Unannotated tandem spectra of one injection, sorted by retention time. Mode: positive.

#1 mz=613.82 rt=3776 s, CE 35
strong (>30%): 596.0427 577.9797 569.2453 532.5406 479.5350 451.6567 408.4280 407.4774 263.2864 225.1667

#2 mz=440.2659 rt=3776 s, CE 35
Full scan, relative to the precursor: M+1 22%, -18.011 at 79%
strong (>30%): 422.2299
medium (5-30%): 409.9839 385.2682 365.9393 351.2136 340.2637 326.3344 307.3793 279.2498 187.1634

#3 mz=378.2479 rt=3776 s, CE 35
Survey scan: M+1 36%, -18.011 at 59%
strong (>30%): 361.0717 360.1530 342.8795
medium (5-30%): 325.0602 304.1873 289.0027 288.0346 198.1066 151.0578 124.8471

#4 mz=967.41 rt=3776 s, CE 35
strong (>30%): 658.9783 473.2386
medium (5-30%): 923.2814 841.7043

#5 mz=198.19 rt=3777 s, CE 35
strong (>30%): 179.9990 168.0168 163.1348 127.9369 121.1583 110.9622 107.0530 97.0007 95.0068 82.9622

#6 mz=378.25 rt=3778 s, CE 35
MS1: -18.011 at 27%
strong (>30%): 360.1049
medium (5-30%): 360.9948 342.9639 337.0231 333.4065 329.1855 289.0680 193.1778 177.1058 160.8266

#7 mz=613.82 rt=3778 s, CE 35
strong (>30%): 596.7737 582.1791 569.5408 519.5474 471.5096 470.7189 357.8545 326.3356
medium (5-30%): 578.1217 312.1367

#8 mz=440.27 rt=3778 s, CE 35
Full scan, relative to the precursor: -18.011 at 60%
strong (>30%): 422.2775
medium (5-30%): 421.3586 419.3284 377.0649 371.0639 366.2501 353.2496 349.4124 346.8245 295.1327

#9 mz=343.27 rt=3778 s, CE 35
strong (>30%): 325.2345
weak (<5%): 307.1782 298.1678 287.3510 270.9019 258.9135 253.0301 228.8922 181.0822 165.0470

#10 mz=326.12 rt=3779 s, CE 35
strong (>30%): 308.2476 289.9342 270.2416 269.2771 268.1671
medium (5-30%): 307.2692 280.2009 236.0195 233.0999 215.1224

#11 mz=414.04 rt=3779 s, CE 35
strong (>30%): 396.2834 395.3439 324.1273
medium (5-30%): 353.2347 325.3491 319.1896 311.2373 301.1689 294.1928 242.1396

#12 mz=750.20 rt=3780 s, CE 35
strong (>30%): 614.1152 597.7476 570.3741 423.2466 370.0647

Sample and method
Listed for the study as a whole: food metagenome, blank sample
Instrument: LTQ-FT (Thermo Fisher Scientific)
This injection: organism: food metagenome; food: Honey
Dataset: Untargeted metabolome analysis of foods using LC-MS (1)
